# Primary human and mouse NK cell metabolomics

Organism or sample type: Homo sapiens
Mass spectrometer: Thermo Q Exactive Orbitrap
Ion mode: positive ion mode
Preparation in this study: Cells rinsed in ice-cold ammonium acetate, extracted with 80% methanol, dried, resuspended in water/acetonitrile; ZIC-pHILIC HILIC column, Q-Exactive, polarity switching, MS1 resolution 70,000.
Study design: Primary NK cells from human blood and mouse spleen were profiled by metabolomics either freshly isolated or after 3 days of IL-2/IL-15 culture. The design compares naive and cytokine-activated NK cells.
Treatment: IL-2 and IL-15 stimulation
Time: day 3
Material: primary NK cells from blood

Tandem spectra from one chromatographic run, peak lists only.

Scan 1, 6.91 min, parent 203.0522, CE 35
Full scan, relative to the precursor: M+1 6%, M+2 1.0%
strong (>30%): 203.0527
weak (<5%): 50.0030 122.0833 199.0822

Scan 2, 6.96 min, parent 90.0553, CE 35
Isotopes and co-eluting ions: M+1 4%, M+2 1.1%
strong (>30%): 72.0815 90.0555
weak (<5%): 70.0661 76.9307

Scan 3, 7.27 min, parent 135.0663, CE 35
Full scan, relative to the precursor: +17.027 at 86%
strong (>30%): 56.2130 91.0554 95.3830

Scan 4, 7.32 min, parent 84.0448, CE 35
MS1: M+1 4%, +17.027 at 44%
strong (>30%): 84.0449
medium (5-30%): 56.0502

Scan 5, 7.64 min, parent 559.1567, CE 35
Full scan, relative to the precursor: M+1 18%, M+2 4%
strong (>30%): 212.0950

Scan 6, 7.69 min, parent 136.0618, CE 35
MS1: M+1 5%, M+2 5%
strong (>30%): 73.9553 110.0719 123.9876
medium (5-30%): 53.5911 66.4359

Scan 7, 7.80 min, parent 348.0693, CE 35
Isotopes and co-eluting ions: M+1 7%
strong (>30%): 136.0618
medium (5-30%): 97.0289

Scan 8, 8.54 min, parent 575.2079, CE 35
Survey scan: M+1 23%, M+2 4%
strong (>30%): 144.9930 234.0771
medium (5-30%): 112.0736

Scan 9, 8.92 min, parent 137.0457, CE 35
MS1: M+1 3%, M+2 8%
strong (>30%): 137.0458
weak (<5%): 53.9152 70.0438 71.0210 95.0865 109.1017 110.0351 114.9878

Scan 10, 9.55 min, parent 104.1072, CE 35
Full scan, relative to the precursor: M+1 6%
strong (>30%): 104.1074
medium (5-30%): 60.0816
weak (<5%): 58.0659 86.0604

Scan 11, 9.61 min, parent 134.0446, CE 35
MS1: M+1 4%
strong (>30%): 50.3879 75.6230 90.1787 91.0548 96.0015 96.4907

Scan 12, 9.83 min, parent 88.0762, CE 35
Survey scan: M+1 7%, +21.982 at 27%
strong (>30%): 72.0814
medium (5-30%): 70.0662
weak (<5%): 63.8849 81.9215

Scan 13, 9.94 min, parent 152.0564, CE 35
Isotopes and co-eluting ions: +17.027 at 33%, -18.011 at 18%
strong (>30%): 50.6027 58.8757 66.6621 79.7818 88.4122 126.0919 142.5972

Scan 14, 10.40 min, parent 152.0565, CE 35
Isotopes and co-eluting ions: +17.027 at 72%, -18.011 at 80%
strong (>30%): 52.4363 62.3783 71.5155 72.8483 77.4904 126.0916 149.5917

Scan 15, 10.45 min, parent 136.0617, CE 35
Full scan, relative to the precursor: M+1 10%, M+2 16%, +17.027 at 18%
strong (>30%): 136.0618
weak (<5%): 54.3888 66.2241 73.4654 82.9470 89.7928

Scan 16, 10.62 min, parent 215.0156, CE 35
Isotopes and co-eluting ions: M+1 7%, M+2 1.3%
strong (>30%): 215.0160
medium (5-30%): 123.9236 141.1322 164.0010

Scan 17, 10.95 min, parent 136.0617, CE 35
strong (>30%): 136.0618
medium (5-30%): 91.0549

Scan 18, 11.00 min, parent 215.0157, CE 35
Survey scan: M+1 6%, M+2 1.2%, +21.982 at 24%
strong (>30%): 62.9399 90.0928 171.0687 215.0152

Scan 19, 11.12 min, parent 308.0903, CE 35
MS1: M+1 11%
strong (>30%): 71.6085 76.0225 162.0219
medium (5-30%): 53.2401 62.6850 66.3821 75.8325 87.5296 162.5547 164.6942

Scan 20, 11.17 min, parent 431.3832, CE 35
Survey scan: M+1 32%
strong (>30%): 57.3940 82.8493 91.2189 116.2504 181.4125 279.1852 340.6248

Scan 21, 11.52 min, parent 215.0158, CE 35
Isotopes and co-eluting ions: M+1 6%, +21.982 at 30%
strong (>30%): 65.9632 83.9942 89.0642 91.0953

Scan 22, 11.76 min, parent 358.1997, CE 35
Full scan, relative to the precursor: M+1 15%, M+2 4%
strong (>30%): 212.0950

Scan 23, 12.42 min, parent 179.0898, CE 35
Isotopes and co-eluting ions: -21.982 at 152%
strong (>30%): 50.0417 83.0178 134.9637 174.9845

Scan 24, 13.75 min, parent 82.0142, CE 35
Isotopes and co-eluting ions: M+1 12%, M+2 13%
strong (>30%): 58.9988 77.0092
medium (5-30%): 50.7011 59.2754 66.6663

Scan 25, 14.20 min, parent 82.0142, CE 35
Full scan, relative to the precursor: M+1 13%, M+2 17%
strong (>30%): 50.2800 53.2251 58.9987 72.4369 77.0093

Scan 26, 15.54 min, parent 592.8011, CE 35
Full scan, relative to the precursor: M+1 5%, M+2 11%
strong (>30%): 128.9536
medium (5-30%): 446.8466
weak (<5%): 340.8814

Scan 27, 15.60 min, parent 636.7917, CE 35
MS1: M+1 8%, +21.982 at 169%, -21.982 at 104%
strong (>30%): 128.9536
medium (5-30%): 446.8477 552.8108

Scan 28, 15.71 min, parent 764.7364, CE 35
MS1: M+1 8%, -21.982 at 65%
strong (>30%): 128.9537
medium (5-30%): 88.7945 91.2214 102.1238 181.7462 478.5240
weak (<5%): 60.4507 89.4056 108.4801

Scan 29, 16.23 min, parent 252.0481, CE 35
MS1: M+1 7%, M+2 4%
strong (>30%): 88.0578 104.1078 162.9642 208.7537 252.0491

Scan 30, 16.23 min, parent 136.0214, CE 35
strong (>30%): 136.0217
medium (5-30%): 91.0548
weak (<5%): 96.0678

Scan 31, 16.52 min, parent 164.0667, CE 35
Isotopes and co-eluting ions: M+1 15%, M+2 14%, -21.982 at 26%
strong (>30%): 50.8337 52.1304 53.7907 64.2993 97.2444 100.0251 118.0359

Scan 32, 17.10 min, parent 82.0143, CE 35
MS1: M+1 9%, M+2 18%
strong (>30%): 50.9082 58.9988 68.4538 77.0092

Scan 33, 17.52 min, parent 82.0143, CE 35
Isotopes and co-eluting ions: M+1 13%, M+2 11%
strong (>30%): 58.9988 69.8451 77.0092

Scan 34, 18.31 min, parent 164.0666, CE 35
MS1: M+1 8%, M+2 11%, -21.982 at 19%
strong (>30%): 100.0252 118.0356
medium (5-30%): 142.8203 155.9738

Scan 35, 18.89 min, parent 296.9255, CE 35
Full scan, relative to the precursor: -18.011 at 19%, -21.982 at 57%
strong (>30%): 278.9152 296.9265
medium (5-30%): 51.2671 52.7013 57.1389 62.7408 70.4494 109.6470 118.9768 173.4443 204.6188

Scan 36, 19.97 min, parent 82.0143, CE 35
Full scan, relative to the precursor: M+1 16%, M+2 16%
strong (>30%): 58.4305 58.9987 64.3456 74.5857 77.0092

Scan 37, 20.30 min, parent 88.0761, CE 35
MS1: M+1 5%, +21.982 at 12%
strong (>30%): 88.0762
medium (5-30%): 70.0658
weak (<5%): 53.6305 59.8304 65.8743 84.1661 85.4296 85.4359

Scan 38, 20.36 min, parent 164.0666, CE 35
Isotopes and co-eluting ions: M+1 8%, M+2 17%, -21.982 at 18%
strong (>30%): 56.0845 89.0856 100.0255

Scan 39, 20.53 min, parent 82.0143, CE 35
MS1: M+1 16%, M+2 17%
strong (>30%): 58.9987 59.6124 59.6591 77.0092

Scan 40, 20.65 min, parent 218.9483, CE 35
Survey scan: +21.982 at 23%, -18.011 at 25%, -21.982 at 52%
strong (>30%): 203.1436 214.8168 218.9519
medium (5-30%): 92.1247 127.0120
